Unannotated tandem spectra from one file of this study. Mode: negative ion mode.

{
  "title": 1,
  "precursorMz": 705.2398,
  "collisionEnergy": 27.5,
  "m_z": [59.0125, 71.0125, 89.0232, 101.0233, 113.0234, 123.0076, 125.0234, 151.0030, 168.0054, 169.0135, 209.1176, 221.1545, 227.1287, 307.1910, 401.2183, 553.2289, 554.2329, 705.2373],
  "int": [33, 29, 21, 23, 11, 22, 63, 12, 9, 55, 47, 13, 12, 12, 32, 100, 12, 89]
}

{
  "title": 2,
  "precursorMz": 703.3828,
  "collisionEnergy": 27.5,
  "m_z": [59.0125, 71.0126, 78.9578, 101.0230, 109.0648, 163.1121, 171.1014, 189.0916, 207.1022, 209.1176, 235.0825, 241.1444, 253.0933, 255.2318, 277.2173, 278.2206, 441.3371, 467.3175],
  "int": [10, 5, 8, 5, 24, 11, 5, 6, 41, 7, 7, 8, 10, 16, 100, 8, 4, 5]
}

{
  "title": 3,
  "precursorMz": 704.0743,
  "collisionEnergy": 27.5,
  "m_z": [111.0078, 123.0080, 125.0232, 163.0024, 166.9975, 173.0247, 189.0186, 217.0137, 229.0146, 245.0104, 261.0037, 275.0192, 299.9915, 300.9990, 315.9859, 316.9932, 463.0527, 518.0566],
  "int": [16, 11, 17, 17, 11, 11, 16, 14, 17, 14, 13, 16, 16, 100, 22, 84, 17, 14]
}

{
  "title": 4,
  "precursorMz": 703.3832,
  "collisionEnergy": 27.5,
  "m_z": [78.9578, 143.8572, 146.9481, 152.9944, 171.1016, 216.9670, 229.2185, 241.1427, 255.2328, 277.2177, 401.8740],
  "int": [77, 24, 24, 37, 32, 30, 29, 30, 100, 94, 28]
}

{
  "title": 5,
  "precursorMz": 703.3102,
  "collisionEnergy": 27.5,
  "m_z": [59.0124, 61.9870, 71.0127, 78.9577, 169.0135, 207.1019, 209.1174, 211.1337, 212.1367, 223.1337, 225.1138, 227.1268, 239.1293, 253.0921, 257.1754, 273.1707, 649.3214, 667.3320],
  "int": [44, 93, 30, 36, 27, 67, 100, 87, 23, 72, 24, 21, 28, 23, 74, 53, 47, 48]
}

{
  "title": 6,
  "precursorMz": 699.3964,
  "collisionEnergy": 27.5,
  "m_z": [59.0125, 71.0125, 101.0231, 111.0807, 171.1018, 172.1050, 197.1177, 211.1340, 235.0817, 253.0925, 291.1969, 309.2070],
  "int": [6, 4, 4, 4, 100, 4, 25, 5, 3, 10, 14, 31]
}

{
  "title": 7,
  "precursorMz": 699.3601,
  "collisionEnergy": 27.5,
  "m_z": [59.0125, 61.9871, 69.9447, 71.0126, 85.0283, 89.0233, 101.0231, 113.0235, 125.0234, 169.0136, 171.1018, 209.1174, 211.1334, 233.1544, 249.1501, 403.2497, 621.3262, 639.3316],
  "int": [100, 57, 30, 56, 19, 26, 36, 21, 27, 30, 94, 44, 19, 21, 41, 48, 72, 83]
}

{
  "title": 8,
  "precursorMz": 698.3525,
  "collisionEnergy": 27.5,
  "m_z": [59.0125, 61.9871, 71.0126, 78.9578, 83.0489, 96.9588, 125.0234, 134.0366, 140.0109, 163.1121, 165.1274, 169.0137, 209.1177, 210.1212, 227.1284, 634.2981, 666.3262, 698.3533],
  "int": [5, 6, 3, 14, 9, 4, 3, 5, 7, 7, 4, 4, 100, 6, 23, 4, 18, 33]
}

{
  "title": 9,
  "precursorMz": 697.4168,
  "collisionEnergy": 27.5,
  "m_z": [59.0125, 71.0126, 97.0284, 101.0233, 109.0648, 163.1119, 207.1021, 225.1128, 235.0817, 253.0930, 253.2171, 254.2203, 443.1912, 461.2026, 697.4159],
  "int": [5, 4, 3, 4, 11, 7, 47, 14, 5, 9, 100, 7, 3, 3, 20]
}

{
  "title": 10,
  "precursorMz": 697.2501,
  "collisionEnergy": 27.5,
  "m_z": [59.0125, 96.9588, 125.0237, 132.0208, 134.0363, 160.0157, 169.0135, 175.0393, 193.0500, 269.0814, 299.0926, 311.0926, 314.1153, 326.1158, 329.1392, 337.0930, 341.1385, 697.2501],
  "int": [7, 7, 7, 27, 28, 97, 11, 100, 22, 11, 7, 13, 17, 10, 19, 85, 8, 50]
}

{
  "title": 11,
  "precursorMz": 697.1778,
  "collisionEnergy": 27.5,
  "m_z": [59.0125],
  "int": [100]
}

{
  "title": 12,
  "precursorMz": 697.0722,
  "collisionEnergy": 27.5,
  "m_z": [96.9589, 599.1041],
  "int": [100, 4]
}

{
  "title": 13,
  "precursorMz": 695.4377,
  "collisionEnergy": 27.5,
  "m_z": [59.0125, 71.0126, 73.0283, 85.0283, 89.0232, 101.0232, 113.0232, 119.0339, 161.0444, 417.3374, 418.3415, 429.3374, 473.3657, 635.4166, 636.4195],
  "int": [100, 34, 6, 11, 18, 19, 11, 6, 9, 42, 4, 10, 16, 92, 16]
}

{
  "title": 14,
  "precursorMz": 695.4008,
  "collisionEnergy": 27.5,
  "m_z": [59.0125, 71.0124, 83.0491, 163.1118, 199.0971, 209.1177, 210.1215, 227.1285, 249.1857, 250.1897, 253.0925, 277.2169],
  "int": [4, 4, 5, 3, 7, 100, 6, 11, 47, 3, 8, 6]
}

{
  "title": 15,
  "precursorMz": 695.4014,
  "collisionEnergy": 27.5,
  "m_z": [59.0125, 71.0126, 73.0283, 83.0491, 101.0233, 163.1118, 171.1019, 199.0970, 209.1178, 210.1223, 227.1288, 235.0821, 249.1858, 250.1897, 253.0933, 277.2174],
  "int": [6, 6, 3, 4, 5, 3, 4, 11, 85, 4, 10, 8, 100, 8, 13, 16]
}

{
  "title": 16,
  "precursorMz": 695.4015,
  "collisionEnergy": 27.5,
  "m_z": [59.0125, 71.0126, 73.0283, 101.0232, 137.0962, 155.1069, 171.1019, 181.0863, 199.0970, 235.0818, 253.0926, 277.2172, 278.2209, 417.1761, 695.3976],
  "int": [5, 5, 5, 5, 3, 3, 12, 6, 49, 8, 11, 100, 10, 4, 6]
}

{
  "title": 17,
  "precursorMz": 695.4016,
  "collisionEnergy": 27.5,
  "m_z": [59.0125, 71.0126, 73.0282, 89.0232, 101.0233, 125.0961, 137.0965, 155.1069, 171.1019, 181.0862, 199.0970, 200.1006, 253.0922, 277.2173, 278.2209, 417.1771, 435.1872, 695.4012],
  "int": [7, 8, 6, 5, 6, 5, 5, 5, 28, 9, 100, 5, 11, 63, 5, 4, 22, 9]
}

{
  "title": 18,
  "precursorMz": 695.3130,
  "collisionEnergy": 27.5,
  "m_z": [59.0125, 78.9578, 695.3098],
  "int": [100, 19, 53]
}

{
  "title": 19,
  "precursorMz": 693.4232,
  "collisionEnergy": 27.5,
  "m_z": [59.0125, 71.0126, 89.0232, 101.0233, 113.0233, 119.0339, 161.0447, 179.0555, 211.1334, 615.3895],
  "int": [100, 13, 15, 9, 6, 8, 5, 7, 4, 10]
}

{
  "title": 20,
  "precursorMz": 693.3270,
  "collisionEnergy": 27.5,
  "m_z": [59.0125, 61.9869, 71.0124, 96.9592, 125.0233, 169.0130, 183.1383, 209.1177, 210.1211, 211.1336, 227.0346, 227.1282, 255.0300, 284.0324, 285.0406, 493.3529, 621.3267, 657.3495],
  "int": [39, 17, 15, 14, 23, 23, 13, 100, 12, 98, 12, 23, 23, 15, 22, 13, 20, 17]
}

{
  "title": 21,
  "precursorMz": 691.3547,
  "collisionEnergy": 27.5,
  "m_z": [59.0125, 71.0126, 83.0489, 201.1125, 209.1177, 210.1208, 227.1284, 253.0924],
  "int": [4, 4, 4, 21, 100, 7, 14, 9]
}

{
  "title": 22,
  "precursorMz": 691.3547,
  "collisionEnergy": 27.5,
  "m_z": [59.0125, 71.0126, 83.0490, 101.0232, 151.1118, 169.1226, 170.1259, 171.1017, 209.1176, 211.1336, 213.1123, 227.1295, 253.0926, 449.2031, 637.3261, 659.3282, 660.3312, 691.3486],
  "int": [11, 19, 6, 8, 18, 95, 6, 8, 60, 17, 15, 6, 8, 12, 7, 100, 20, 9]
}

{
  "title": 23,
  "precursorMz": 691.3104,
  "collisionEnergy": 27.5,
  "m_z": [59.0125, 71.0126, 109.0648, 138.0187, 171.1019, 183.1383, 201.1124, 207.1020, 209.1180, 211.1334, 225.1127, 253.0919, 293.2126, 401.2336, 619.3114, 637.3226, 638.3337, 655.3337],
  "int": [22, 71, 14, 10, 40, 16, 14, 44, 14, 100, 26, 14, 16, 23, 12, 69, 14, 27]
}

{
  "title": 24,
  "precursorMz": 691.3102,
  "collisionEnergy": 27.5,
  "m_z": [59.0124, 71.0125, 78.9579, 89.0233, 113.0233, 163.1121, 207.1023, 209.1174, 211.1332, 225.1136, 227.1274, 253.0933, 401.2332, 419.2435, 447.2274, 637.3221, 655.3292, 656.3387],
  "int": [35, 15, 17, 15, 10, 11, 48, 79, 100, 33, 11, 14, 21, 13, 10, 48, 44, 11]
}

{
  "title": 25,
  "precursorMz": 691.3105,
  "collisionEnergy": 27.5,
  "m_z": [59.0125, 61.9871, 71.0125, 78.9578, 109.0645, 163.1112, 183.1383, 207.1023, 209.1178, 211.1335, 212.1374, 225.1112, 253.0933, 383.2237, 401.2318, 637.3232, 655.3316, 691.3091],
  "int": [11, 11, 10, 10, 9, 7, 11, 37, 9, 100, 10, 28, 14, 7, 8, 48, 43, 8]
}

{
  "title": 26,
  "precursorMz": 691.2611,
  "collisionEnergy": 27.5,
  "m_z": [59.0125, 71.0125, 85.0281, 101.0233, 107.0125, 113.0230, 123.0077, 125.0234, 139.0027, 140.0109, 151.0026, 155.0707, 168.0057, 169.0134, 185.1166, 209.1177, 539.2496, 691.2575],
  "int": [13, 13, 6, 10, 11, 5, 10, 29, 7, 9, 5, 15, 8, 30, 5, 10, 26, 100]
}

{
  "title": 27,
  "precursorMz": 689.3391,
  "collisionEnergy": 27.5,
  "m_z": [59.0126, 71.0125, 78.9577, 83.0490, 101.0234, 109.0648, 163.1121, 171.1018, 201.1125, 207.1020, 209.1177, 210.1208, 225.1127, 227.1283, 235.0816, 253.0922, 461.2025, 689.3391],
  "int": [7, 45, 9, 6, 4, 6, 9, 34, 19, 17, 100, 6, 29, 11, 4, 9, 4, 9]
}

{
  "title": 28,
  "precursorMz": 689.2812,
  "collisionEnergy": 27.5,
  "m_z": [59.0126, 71.0126, 85.0283, 101.0231, 113.0234, 125.0234, 155.0705, 169.0134, 300.9987, 341.1026, 356.1284, 359.1132, 374.1374, 389.1610, 533.2026, 534.2066, 537.1990, 551.2131],
  "int": [22, 24, 14, 12, 13, 15, 90, 20, 11, 14, 9, 12, 17, 29, 100, 13, 10, 50]
}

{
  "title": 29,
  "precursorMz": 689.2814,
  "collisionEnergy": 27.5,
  "m_z": [59.0125, 71.0125, 85.0283, 101.0231, 111.0806, 113.0233, 125.0234, 155.0705, 169.0137, 300.9995, 341.1020, 359.1137, 371.1514, 374.1371, 389.1609, 533.2031, 534.2062, 551.2136],
  "int": [23, 22, 11, 10, 9, 11, 16, 96, 14, 10, 11, 9, 9, 17, 27, 100, 11, 54]
}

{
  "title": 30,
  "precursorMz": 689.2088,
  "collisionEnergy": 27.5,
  "m_z": [59.0125, 107.0128, 123.0078, 125.0234, 139.0029, 151.0026, 168.0054, 169.0135, 211.0237, 229.0500, 257.0461, 271.0460, 285.0405, 286.0442, 313.0565, 537.1978, 538.2004, 599.1047],
  "int": [4, 6, 11, 18, 4, 12, 5, 26, 5, 4, 3, 8, 68, 6, 11, 100, 13, 4]
}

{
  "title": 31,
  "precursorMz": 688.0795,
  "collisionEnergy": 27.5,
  "m_z": [111.0077, 125.0236, 161.0233, 169.0137, 189.0190, 206.0088, 217.0147, 229.0139, 245.0079, 257.0084, 273.0045, 275.0198, 299.9915, 300.9990, 302.0028, 315.9856, 316.9934, 463.0500],
  "int": [12, 7, 7, 8, 6, 16, 7, 10, 10, 7, 9, 12, 10, 100, 11, 21, 49, 14]
}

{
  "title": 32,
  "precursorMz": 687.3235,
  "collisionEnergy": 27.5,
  "m_z": [59.0125, 69.0333, 71.0125, 83.0489, 101.0232, 125.0962, 161.0961, 163.1120, 165.1274, 179.1070, 197.1176, 209.1176, 210.1208, 227.1287, 241.1081, 253.0924, 477.1978, 687.3229],
  "int": [6, 6, 7, 6, 5, 4, 5, 6, 3, 11, 55, 82, 5, 9, 4, 4, 4, 100]
}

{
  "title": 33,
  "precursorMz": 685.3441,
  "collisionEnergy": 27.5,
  "m_z": [59.0125, 61.9869, 71.0126, 101.0232, 125.0232, 171.1017, 183.1381, 195.1383, 201.1128, 207.1018, 209.1176, 211.1329, 221.1181, 223.1335, 225.1126, 239.1290, 253.0927, 685.3527],
  "int": [20, 9, 100, 10, 12, 28, 17, 27, 22, 14, 31, 12, 13, 72, 23, 22, 16, 40]
}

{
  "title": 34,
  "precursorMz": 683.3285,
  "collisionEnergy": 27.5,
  "m_z": [59.0124, 71.0125, 85.0281, 95.0127, 101.0232, 107.0128, 111.0079, 113.0232, 123.0077, 125.0234, 139.0026, 140.0105, 141.0186, 151.0028, 168.0052, 169.0134, 531.3165, 683.3276],
  "int": [5, 5, 2, 3, 3, 6, 3, 2, 19, 21, 5, 5, 3, 9, 4, 22, 4, 100]
}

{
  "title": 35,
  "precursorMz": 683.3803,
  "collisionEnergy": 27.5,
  "m_z": [58.0797, 59.0124, 121.1006, 125.0237, 155.0702, 165.0914, 169.0134, 239.1647, 263.2014, 277.2173, 485.3417, 651.5415],
  "int": [15, 18, 100, 27, 40, 48, 21, 20, 21, 43, 17, 17]
}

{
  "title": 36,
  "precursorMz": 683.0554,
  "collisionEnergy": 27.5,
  "m_z": [79.9561, 96.9589, 113.0233, 301.0351],
  "int": [3, 100, 5, 9]
}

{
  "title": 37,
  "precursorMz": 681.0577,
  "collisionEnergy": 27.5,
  "m_z": [111.0074, 125.0230, 161.0234, 163.0021, 169.0136, 177.0185, 189.0188, 191.0335, 205.0139, 217.0130, 233.0086, 261.0040, 275.0198, 286.9841, 300.9990, 316.9940, 332.9891, 463.0520],
  "int": [21, 17, 16, 21, 21, 23, 19, 18, 24, 20, 35, 39, 23, 18, 100, 77, 20, 26]
}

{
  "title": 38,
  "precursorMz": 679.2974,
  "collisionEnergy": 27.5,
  "m_z": [59.0124, 71.0126, 95.0127, 107.0127, 111.0076, 123.0077, 124.0157, 125.0234, 127.0027, 136.9870, 139.0028, 140.0107, 151.0028, 168.0057, 169.0134, 289.0715, 307.0829, 679.2967],
  "int": [2, 3, 2, 12, 8, 14, 5, 29, 3, 5, 9, 13, 8, 11, 32, 6, 2, 100]
}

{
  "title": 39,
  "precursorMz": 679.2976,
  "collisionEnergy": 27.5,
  "m_z": [59.0125, 71.0125, 107.0128, 111.0077, 123.0077, 124.0161, 125.0234, 127.0026, 136.9872, 139.0028, 140.0106, 151.0030, 168.0055, 169.0134, 193.0142, 289.0723, 307.0827, 679.2968],
  "int": [5, 4, 12, 8, 11, 4, 29, 3, 5, 10, 15, 8, 15, 36, 4, 7, 3, 100]
}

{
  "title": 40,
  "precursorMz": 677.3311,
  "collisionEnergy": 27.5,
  "m_z": [59.0125, 61.9871, 71.0126, 75.0074, 78.9579, 125.0233, 152.9948, 169.0137, 207.0999, 209.1175, 211.1337, 212.1371, 233.1154, 247.0944, 300.9986, 447.2237, 623.3430, 641.3525],
  "int": [31, 28, 19, 29, 24, 10, 13, 14, 5, 7, 100, 11, 13, 12, 12, 14, 20, 6]
}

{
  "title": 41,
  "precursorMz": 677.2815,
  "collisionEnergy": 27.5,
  "m_z": [59.0126, 71.0126, 89.0234, 101.0232, 107.0128, 111.0075, 123.0075, 125.0235, 136.9871, 139.0028, 140.0105, 155.0705, 168.0055, 169.0135, 243.0657, 525.2224, 633.2828, 677.2744],
  "int": [12, 10, 6, 6, 25, 12, 12, 46, 8, 14, 17, 24, 16, 100, 6, 5, 5, 52]
}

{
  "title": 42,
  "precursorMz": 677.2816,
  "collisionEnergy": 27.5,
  "m_z": [59.0125, 71.0126, 85.0282, 89.0232, 101.0233, 111.0804, 113.0233, 119.0338, 121.0649, 139.0755, 155.0704, 161.0238, 161.0599, 162.0314, 166.0624, 177.0549, 181.0863, 197.0811],
  "int": [36, 44, 13, 29, 19, 9, 29, 14, 8, 14, 100, 7, 14, 80, 17, 77, 8, 14]
}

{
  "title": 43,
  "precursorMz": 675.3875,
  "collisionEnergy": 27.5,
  "m_z": [69.9912, 69.9952, 78.9577, 152.9950, 171.0053, 183.1389, 193.1222, 211.1334, 212.1369, 227.0320, 253.2178, 267.1526, 290.2553, 333.8289, 421.1670, 439.1734, 440.1759, 675.3884],
  "int": [5, 15, 17, 32, 5, 8, 4, 100, 5, 4, 21, 3, 3, 3, 4, 69, 4, 12]
}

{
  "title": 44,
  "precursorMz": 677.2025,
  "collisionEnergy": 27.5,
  "m_z": [59.0124, 74.0451, 78.9576, 96.9588, 128.9097, 152.9951, 481.1512, 482.1524, 495.1644, 539.1583, 540.1663, 555.1892, 556.1891, 563.4724, 572.1534, 641.2253, 642.2288, 677.2020],
  "int": [9, 2, 5, 3, 3, 4, 19, 4, 4, 4, 5, 25, 4, 4, 7, 30, 7, 100]
}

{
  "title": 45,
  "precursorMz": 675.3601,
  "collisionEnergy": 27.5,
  "m_z": [59.0117, 71.0117, 95.0117, 101.0221, 107.0126, 111.0065, 123.0077, 125.0235, 139.0027, 140.0107, 141.0186, 151.0028, 168.0055, 169.0134, 523.2184, 524.2226, 675.3587],
  "int": [4, 7, 5, 4, 9, 5, 31, 34, 8, 5, 5, 19, 6, 42, 100, 20, 89]
}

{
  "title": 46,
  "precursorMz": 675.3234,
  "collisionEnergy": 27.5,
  "m_z": [71.0126, 95.0127, 107.0126, 111.0075, 123.0077, 125.0234, 139.0027, 140.0106, 141.0187, 151.0027, 168.0055, 169.0133, 287.2229, 449.2757, 523.2182, 524.2230, 583.2758, 675.3279],
  "int": [4, 4, 8, 5, 30, 32, 7, 6, 5, 18, 5, 34, 8, 12, 34, 5, 20, 100]
}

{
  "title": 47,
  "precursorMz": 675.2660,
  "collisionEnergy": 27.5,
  "m_z": [59.0126, 71.0125, 107.0128, 111.0078, 123.0079, 125.0235, 136.9872, 139.0027, 140.0105, 151.0027, 168.0057, 169.0134, 209.1181, 210.1211, 227.1282, 289.0720, 307.0827, 675.2603],
  "int": [11, 9, 17, 10, 13, 49, 8, 13, 14, 13, 18, 62, 22, 8, 8, 9, 22, 100]
}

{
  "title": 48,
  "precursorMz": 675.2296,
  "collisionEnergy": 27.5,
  "m_z": [59.0125, 71.0125, 95.0127, 107.0127, 111.0079, 123.0078, 124.0158, 125.0234, 139.0026, 140.0105, 151.0028, 168.0056, 169.0134, 209.1180, 210.1208, 505.2076, 523.2188, 675.2291],
  "int": [2, 4, 3, 9, 3, 13, 3, 43, 4, 5, 7, 7, 45, 5, 2, 7, 12, 100]
}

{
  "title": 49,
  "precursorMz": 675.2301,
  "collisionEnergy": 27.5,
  "m_z": [71.0117, 107.0127, 123.0078, 125.0235, 151.0028, 169.0135, 300.9952, 523.2184, 524.2219],
  "int": [3, 3, 13, 14, 10, 20, 3, 100, 15]
}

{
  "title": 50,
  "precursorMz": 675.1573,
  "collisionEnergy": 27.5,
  "m_z": [71.0125, 95.0128, 107.0127, 111.0074, 123.0077, 125.0234, 139.0029, 140.0110, 151.0027, 168.0058, 169.0134, 178.9980, 301.0352, 313.0561, 523.1458, 524.1513, 585.0884, 675.1481],
  "int": [7, 6, 18, 7, 14, 73, 9, 9, 25, 14, 100, 7, 57, 21, 93, 9, 7, 33]
}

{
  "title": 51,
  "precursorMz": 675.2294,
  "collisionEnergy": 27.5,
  "m_z": [123.0077, 125.0235, 151.0028, 169.0134, 523.2183, 524.2218],
  "int": [12, 11, 8, 19, 100, 14]
}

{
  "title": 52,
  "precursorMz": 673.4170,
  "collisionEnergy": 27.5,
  "m_z": [123.0102, 125.0259, 149.0625, 150.0704, 151.0055, 163.0785, 164.0862, 169.0163, 179.1099, 209.1178, 496.3406, 510.3561, 511.3641, 512.3675],
  "int": [6, 7, 5, 45, 3, 7, 10, 11, 32, 6, 8, 4, 100, 16]
}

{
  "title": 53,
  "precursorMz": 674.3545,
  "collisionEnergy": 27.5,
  "m_z": [61.9870, 78.9579, 152.9951, 209.1178, 279.2332],
  "int": [100, 6, 3, 5, 4]
}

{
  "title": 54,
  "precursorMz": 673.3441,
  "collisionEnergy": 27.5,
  "m_z": [59.0123, 71.0126, 95.0127, 101.0230, 107.0127, 111.0077, 123.0077, 124.0152, 125.0233, 136.9869, 139.0027, 140.0107, 141.0181, 151.0027, 168.0058, 169.0134, 209.1176, 673.3434],
  "int": [2, 2, 2, 2, 4, 2, 18, 2, 19, 2, 6, 4, 3, 11, 3, 25, 2, 100]
}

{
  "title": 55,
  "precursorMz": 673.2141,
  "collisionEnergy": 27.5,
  "m_z": [95.0127, 107.0127, 123.0077, 125.0234, 139.0028, 140.0107, 151.0029, 166.9979, 168.0057, 169.0134, 211.0242, 271.0461, 478.1267, 483.0788, 493.1504, 494.1540, 511.3648, 673.2132],
  "int": [7, 6, 35, 32, 9, 7, 7, 11, 9, 35, 15, 7, 19, 12, 100, 16, 14, 28]
}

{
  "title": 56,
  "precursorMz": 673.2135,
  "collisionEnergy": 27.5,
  "m_z": [71.0126, 107.0127, 111.0075, 123.0078, 125.0234, 135.0440, 139.0027, 151.0029, 168.0061, 169.0134, 269.0817, 299.0931, 311.0911, 313.0568, 314.1157, 326.1167, 329.1389, 673.2135],
  "int": [4, 13, 4, 15, 67, 4, 5, 10, 4, 73, 4, 3, 6, 22, 4, 4, 3, 100]
}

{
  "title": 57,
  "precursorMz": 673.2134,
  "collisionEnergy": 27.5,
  "m_z": [59.0125, 71.0126, 95.0126, 101.0230, 107.0127, 111.0077, 123.0078, 125.0235, 136.9872, 139.0028, 140.0106, 151.0026, 168.0056, 169.0134, 211.0241, 271.0466, 359.1493, 673.2135],
  "int": [6, 6, 4, 3, 7, 5, 24, 24, 3, 7, 6, 9, 12, 29, 6, 7, 5, 100]
}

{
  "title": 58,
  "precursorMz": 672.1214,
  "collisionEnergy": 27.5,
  "m_z": [125.0232, 151.0023, 166.9976, 169.0133, 177.0190, 190.0136, 204.0297, 208.0242, 271.0214, 299.0182, 300.0260, 322.0354, 339.0360, 340.0453, 463.0875, 502.0992, 536.1051, 654.1096],
  "int": [92, 47, 44, 96, 60, 53, 62, 43, 59, 52, 89, 100, 51, 84, 49, 60, 49, 90]
}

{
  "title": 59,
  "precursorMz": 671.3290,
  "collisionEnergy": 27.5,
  "m_z": [59.0125, 71.0126, 95.0128, 107.0128, 111.0077, 123.0078, 125.0235, 139.0028, 140.0104, 150.0677, 151.0027, 168.0057, 169.0135, 179.1073, 209.1175, 225.1134, 509.3477, 671.3284],
  "int": [3, 4, 4, 6, 4, 24, 24, 6, 5, 6, 13, 5, 31, 4, 5, 3, 9, 100]
}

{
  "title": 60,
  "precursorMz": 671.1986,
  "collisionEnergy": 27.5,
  "m_z": [71.0126, 107.0127, 123.0078, 125.0235, 136.0157, 139.0027, 140.0107, 151.0029, 151.0392, 168.0055, 169.0135, 183.0291, 211.0244, 271.0460, 313.0568, 491.1326, 519.1863, 671.1988],
  "int": [5, 11, 17, 63, 8, 5, 4, 8, 9, 5, 72, 4, 8, 7, 18, 4, 5, 100]
}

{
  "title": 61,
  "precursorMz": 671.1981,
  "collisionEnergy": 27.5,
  "m_z": [71.0126, 85.0283, 95.0125, 107.0128, 123.0077, 124.0155, 125.0234, 136.0156, 139.0025, 140.0104, 151.0028, 151.0392, 168.0056, 169.0134, 183.0291, 300.9980, 313.0566, 671.1988],
  "int": [4, 3, 3, 15, 19, 3, 68, 12, 5, 4, 10, 13, 5, 86, 5, 3, 19, 100]
}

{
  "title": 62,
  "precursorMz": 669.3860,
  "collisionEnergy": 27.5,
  "m_z": [59.0125, 71.0125, 89.0230, 101.0232, 149.0597, 150.0677, 163.0756, 164.0836, 179.1069, 207.1029, 209.1177, 225.1129, 327.2181, 446.3050, 461.3283, 507.3323, 651.3016, 669.3907],
  "int": [19, 13, 8, 8, 7, 49, 13, 7, 16, 8, 9, 8, 6, 7, 8, 31, 7, 100]
}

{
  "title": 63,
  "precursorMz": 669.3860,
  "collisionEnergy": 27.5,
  "m_z": [59.0125, 71.0125, 89.0230, 101.0232, 149.0597, 150.0677, 163.0756, 164.0836, 179.1069, 207.1029, 209.1177, 225.1129, 327.2181, 446.3050, 461.3283, 507.3323, 651.3016, 669.3907],
  "int": [19, 13, 8, 8, 7, 49, 13, 7, 16, 8, 9, 8, 6, 7, 8, 31, 7, 100]
}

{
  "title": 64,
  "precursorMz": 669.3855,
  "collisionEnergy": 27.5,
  "m_z": [59.0126, 123.0076, 125.0234, 149.0599, 150.0677, 163.0755, 164.0833, 169.0133, 178.0985, 179.1071, 327.2177, 446.3036, 461.3270, 489.3181, 506.3234, 507.3322, 508.3356, 669.3899],
  "int": [3, 3, 6, 7, 52, 11, 9, 8, 3, 18, 8, 9, 9, 3, 3, 34, 5, 100]
}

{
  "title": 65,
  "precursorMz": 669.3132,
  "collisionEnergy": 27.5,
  "m_z": [59.0125, 71.0125, 101.0233, 109.0648, 125.0961, 163.1120, 187.0969, 207.1021, 209.1177, 225.1126, 415.2120, 461.2017, 607.2753, 625.2874, 633.2914, 651.3013, 652.3061, 669.3126],
  "int": [31, 24, 16, 39, 27, 19, 14, 77, 41, 39, 31, 13, 26, 54, 13, 100, 19, 42]
}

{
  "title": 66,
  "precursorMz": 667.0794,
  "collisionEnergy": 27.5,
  "m_z": [95.0125, 111.0077, 123.0078, 125.0233, 139.0027, 141.0180, 166.9976, 169.0133, 185.0082, 193.0125, 203.0348, 247.0241, 273.0036, 275.0192, 291.0146, 300.9995, 353.0143, 453.0664],
  "int": [16, 21, 33, 30, 37, 22, 100, 34, 79, 15, 24, 50, 18, 23, 22, 17, 16, 20]
}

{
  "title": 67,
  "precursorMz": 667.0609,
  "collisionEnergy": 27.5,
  "m_z": [96.9589, 285.0403],
  "int": [100, 9]
}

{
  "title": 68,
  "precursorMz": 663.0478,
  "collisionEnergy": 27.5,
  "m_z": [111.0077, 125.0234, 139.0027, 140.0107, 166.9972, 169.0134, 182.9928, 184.0007, 189.0186, 205.0136, 217.0140, 245.0088, 247.0249, 261.0034, 273.0040, 286.9842, 300.9977, 316.9926],
  "int": [54, 16, 56, 5, 7, 16, 100, 26, 7, 5, 9, 8, 8, 9, 28, 9, 9, 6]
}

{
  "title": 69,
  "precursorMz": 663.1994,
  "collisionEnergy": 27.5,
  "m_z": [59.0124, 69.0332, 71.0125, 73.0283, 85.0283, 87.0075, 95.0125, 97.0283, 101.0232, 103.0390, 113.0236, 115.0026, 157.0132, 175.0240, 191.0550, 217.0345, 303.0722, 321.0826],
  "int": [5, 5, 13, 13, 33, 100, 6, 19, 3, 11, 9, 11, 10, 83, 4, 18, 46, 28]
}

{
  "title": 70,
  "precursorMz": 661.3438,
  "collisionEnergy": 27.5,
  "m_z": [59.0126, 171.1018, 172.1055, 183.1384, 211.1333, 212.1371, 253.0922, 447.2235],
  "int": [16, 100, 4, 4, 82, 5, 6, 6]
}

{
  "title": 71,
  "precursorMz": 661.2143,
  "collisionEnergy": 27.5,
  "m_z": [59.0125, 71.0126, 101.0233, 113.0232, 123.0077, 125.0235, 139.0025, 139.0755, 151.0028, 155.0704, 161.0600, 169.0133, 197.0812, 307.0823, 361.1659, 505.2079, 523.2172, 661.2144],
  "int": [12, 17, 10, 9, 33, 10, 7, 14, 30, 100, 14, 14, 18, 10, 15, 27, 14, 15]
}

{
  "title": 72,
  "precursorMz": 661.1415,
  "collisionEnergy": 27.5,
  "m_z": [59.0125, 71.0127, 125.0235, 233.0090, 240.0422, 298.0122, 311.0192, 313.1089, 475.1610, 503.1556, 519.1509, 529.1384, 547.1456, 548.1489, 573.1624, 591.1357, 617.1544, 661.1418],
  "int": [11, 8, 6, 18, 13, 10, 7, 12, 19, 24, 7, 8, 100, 15, 10, 25, 18, 41]
}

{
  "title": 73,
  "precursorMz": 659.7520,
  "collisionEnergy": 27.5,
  "m_z": [59.0125, 71.0125, 78.9578, 83.0490, 89.0232, 101.0232, 131.0342, 183.1388, 209.1178, 210.1211, 211.1352, 212.1370, 213.1389, 227.1284, 228.1320, 253.0927, 254.0969, 659.7537],
  "int": [13, 12, 30, 8, 9, 8, 5, 7, 100, 74, 81, 55, 25, 13, 7, 9, 5, 8]
}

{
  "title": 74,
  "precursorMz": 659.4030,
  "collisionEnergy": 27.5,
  "m_z": [59.0126, 71.0126, 83.0490, 85.0282, 101.0232, 111.0803, 113.0232, 127.0389, 155.0704, 169.0134, 209.1177, 210.1211, 211.1349, 212.1367, 503.3229, 504.3251, 521.3329, 615.3732],
  "int": [9, 13, 7, 6, 9, 10, 5, 7, 100, 4, 15, 8, 12, 7, 35, 5, 21, 5]
}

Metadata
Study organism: Triadica sebifera
Instrument: Q Exactive
Dataset: Reference metabolome of Triadica sebifera, several tissues, redundant spectra removed
